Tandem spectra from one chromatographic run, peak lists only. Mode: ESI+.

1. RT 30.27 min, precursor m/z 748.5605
105.072, 5%
291.226, 4%
305.243, 8%
335.256, 5%
399.238, 5%
481.354, 11%
539.388, 21%
540.404, 7%
615.424, 18%
616.423, 5%
731.534, 15%
732.524, 9%
746.549, 5%
748.555, 100%

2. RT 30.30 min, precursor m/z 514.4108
105.063, 5%
107.050, 5%
275.238, 6%
281.169, 9%
305.247, 100%
306.250, 16%
315.184, 6%
327.209, 8%
363.282, 13%
439.333, 5%
441.330, 10%
497.386, 20%
498.387, 13%
512.409, 7%

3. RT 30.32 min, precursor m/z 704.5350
101.060, 19%
117.089, 20%
130.039, 25%
130.172, 19%
262.209, 22%
269.182, 23%
311.182, 31%
355.215, 53%
439.217, 21%
495.373, 96%
553.417, 24%
687.511, 72%
688.528, 49%
702.514, 100%

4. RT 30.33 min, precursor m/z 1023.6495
328.195, 45%
338.233, 41%
339.238, 32%
340.262, 26%
342.211, 40%
356.245, 36%
441.280, 55%
451.317, 37%
455.318, 30%
469.326, 31%
470.322, 26%
685.467, 26%
1007.674, 100%
1008.669, 66%

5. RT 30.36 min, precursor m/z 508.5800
118.070, 1%
254.194, 1%
256.292, 1%
270.317, 4%
284.336, 3%
298.346, 3%
327.209, 1%
347.207, 1%
423.309, 1%
493.340, 1%
505.355, 3%
506.350, 14%
506.561, 5%
508.581, 100%

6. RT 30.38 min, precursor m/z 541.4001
101.057, 100%
105.073, 30%
283.265, 33%
291.234, 47%
292.061, 52%
327.195, 67%
328.198, 25%
335.258, 61%
393.296, 24%
523.413, 33%
527.393, 47%
538.580, 42%
539.399, 29%
539.583, 35%

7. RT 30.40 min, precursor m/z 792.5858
121.065, 4%
291.234, 11%
335.257, 4%
399.237, 8%
525.382, 16%
526.384, 12%
583.424, 7%
584.426, 7%
603.542, 22%
604.539, 13%
775.555, 9%
776.570, 9%
777.564, 4%
792.582, 100%

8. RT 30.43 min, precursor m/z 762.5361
129.090, 14%
327.195, 3%
357.151, 7%
575.506, 7%
577.517, 10%
578.502, 3%
661.454, 3%
711.566, 3%
746.557, 3%
759.393, 4%
759.582, 4%
760.582, 11%
760.887, 7%
762.535, 100%

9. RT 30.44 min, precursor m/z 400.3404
91.052, 36%
95.081, 50%
105.066, 41%
109.100, 22%
121.097, 36%
277.219, 97%
278.213, 34%
295.226, 100%
296.222, 33%
299.156, 31%
357.141, 30%
358.151, 28%
365.312, 29%
398.338, 48%

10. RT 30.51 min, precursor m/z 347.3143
97.990, 38%
98.977, 50%
105.033, 56%
106.062, 77%
123.875, 29%
125.115, 65%
156.136, 58%
204.119, 100%
271.110, 67%
289.280, 60%
313.230, 50%
317.239, 69%
330.250, 42%
345.337, 27%

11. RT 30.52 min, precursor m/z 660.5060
101.056, 37%
105.064, 32%
301.250, 25%
305.250, 64%
306.248, 34%
311.187, 100%
312.189, 29%
451.340, 74%
452.341, 38%
459.282, 26%
509.384, 59%
643.475, 76%
644.489, 63%
658.489, 49%

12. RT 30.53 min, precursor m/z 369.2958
105.080, 1%
109.099, 1%
299.253, 1%
313.283, 1%
315.271, 1%
322.075, 1%
331.219, 1%
335.283, 5%
351.366, 1%
352.117, 1%
353.287, 1%
367.240, 1%
367.654, 1%
369.298, 100%

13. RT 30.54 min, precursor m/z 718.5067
129.090, 15%
264.220, 2%
309.285, 3%
316.117, 5%
357.144, 3%
359.148, 3%
409.337, 4%
425.368, 2%
503.299, 3%
699.515, 3%
701.491, 3%
715.601, 4%
716.552, 6%
718.509, 100%

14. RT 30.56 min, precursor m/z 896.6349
297.245, 37%
299.254, 100%
300.262, 49%
301.267, 21%
313.266, 29%
314.271, 25%
315.273, 30%
425.309, 26%
537.485, 33%
538.498, 45%
539.491, 51%
556.506, 23%
557.484, 26%
558.480, 24%

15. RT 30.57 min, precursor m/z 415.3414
93.065, 13%
105.065, 17%
107.096, 16%
113.092, 20%
203.119, 15%
277.212, 68%
288.094, 14%
293.130, 15%
295.230, 79%
302.109, 98%
347.282, 14%
365.299, 46%
370.401, 14%
413.325, 100%

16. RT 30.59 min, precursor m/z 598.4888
267.160, 16%
291.243, 18%
293.181, 18%
301.272, 35%
305.252, 44%
311.185, 100%
335.258, 44%
345.276, 21%
393.298, 20%
451.339, 45%
454.242, 15%
581.469, 17%
585.425, 71%
598.490, 21%

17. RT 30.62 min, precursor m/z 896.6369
299.261, 72%
300.259, 54%
301.259, 29%
313.276, 100%
314.276, 87%
409.305, 17%
537.484, 51%
538.489, 92%
539.496, 90%
540.490, 19%
555.490, 23%
556.498, 44%
557.499, 21%
645.350, 22%

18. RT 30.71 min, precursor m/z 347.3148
91.054, 100%
116.048, 65%
119.083, 75%
149.028, 100%
151.101, 60%
155.186, 51%
269.252, 42%
279.160, 67%
281.208, 75%
285.297, 44%
295.324, 28%
305.766, 37%
327.280, 72%
332.265, 25%

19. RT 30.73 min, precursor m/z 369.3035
368.271, 1%
368.426, 15%
368.821, 1%
369.122, 1%
369.298, 100%

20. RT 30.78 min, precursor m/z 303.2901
91.052, 100%
287.191, 49%
301.216, 23%

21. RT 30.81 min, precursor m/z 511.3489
283.253, 5%
301.260, 12%
302.270, 5%
305.247, 64%
310.273, 4%
337.252, 7%
357.309, 4%
441.262, 11%
468.336, 13%
497.377, 7%
508.333, 4%
508.584, 100%
509.373, 5%
509.582, 77%

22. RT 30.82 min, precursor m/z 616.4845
101.059, 27%
261.218, 20%
281.242, 18%
305.243, 39%
307.315, 26%
325.205, 41%
349.280, 35%
350.289, 17%
413.378, 17%
415.255, 57%
465.350, 26%
599.444, 72%
600.442, 26%
616.490, 100%

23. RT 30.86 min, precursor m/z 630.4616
115.088, 4%
117.089, 9%
129.092, 18%
265.171, 4%
283.300, 4%
291.227, 4%
295.209, 6%
349.272, 4%
407.295, 8%
415.263, 7%
469.357, 5%
598.425, 4%
628.488, 12%
630.457, 100%

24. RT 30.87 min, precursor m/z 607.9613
117.091, 51%
140.037, 19%
271.152, 21%
283.261, 30%
291.220, 68%
344.197, 18%
349.267, 26%
355.065, 100%
407.291, 24%
409.297, 19%
425.310, 22%
593.459, 18%
605.395, 25%
606.422, 18%

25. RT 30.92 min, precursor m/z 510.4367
111.109, 4%
301.276, 19%
305.251, 9%
359.317, 5%
371.245, 4%
471.348, 5%
493.402, 3%
495.375, 3%
508.405, 9%
508.579, 100%
510.433, 5%

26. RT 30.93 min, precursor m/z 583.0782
119.087, 34%
136.870, 35%
261.218, 35%
265.167, 34%
282.270, 92%
283.250, 49%
291.225, 45%
313.303, 79%
326.214, 34%
357.333, 39%
371.240, 92%
567.425, 56%
580.369, 48%
580.578, 100%

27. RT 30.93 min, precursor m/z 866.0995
285.232, 100%
296.247, 50%
310.149, 59%
328.750, 77%
338.696, 49%
342.329, 47%
344.746, 47%
367.254, 59%
380.244, 49%
395.381, 53%
487.775, 69%
529.419, 54%
682.615, 50%
753.521, 57%

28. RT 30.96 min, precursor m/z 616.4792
261.216, 30%
291.233, 23%
297.276, 77%
325.193, 42%
336.330, 19%
345.278, 20%
349.270, 47%
407.319, 24%
415.242, 23%
465.365, 37%
599.460, 89%
600.457, 22%
614.472, 25%
616.479, 100%

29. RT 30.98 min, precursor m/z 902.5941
109.101, 96%
271.238, 65%
295.255, 63%
307.244, 81%
315.146, 61%
355.080, 94%
356.220, 69%
413.176, 70%
522.542, 69%
587.513, 69%
648.315, 67%
649.342, 65%
699.545, 69%
887.639, 100%

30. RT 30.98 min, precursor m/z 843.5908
115.074, 66%
290.219, 71%
296.200, 80%
311.247, 69%
316.125, 83%
319.763, 68%
371.412, 72%
385.801, 77%
407.926, 82%
438.299, 68%
471.131, 71%
523.840, 68%
579.517, 66%
708.423, 100%

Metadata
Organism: Bacillus
Instrument: micrOTOF-Q II
Sample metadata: material: bacterial culture extract; extract: ethyl acetate; medium: A1 liquid medium; setting: marine, Antarctica; method: C18 reverse phase, ESI positive, micrOTOF-Q II; insecticidal activity class: C
Study: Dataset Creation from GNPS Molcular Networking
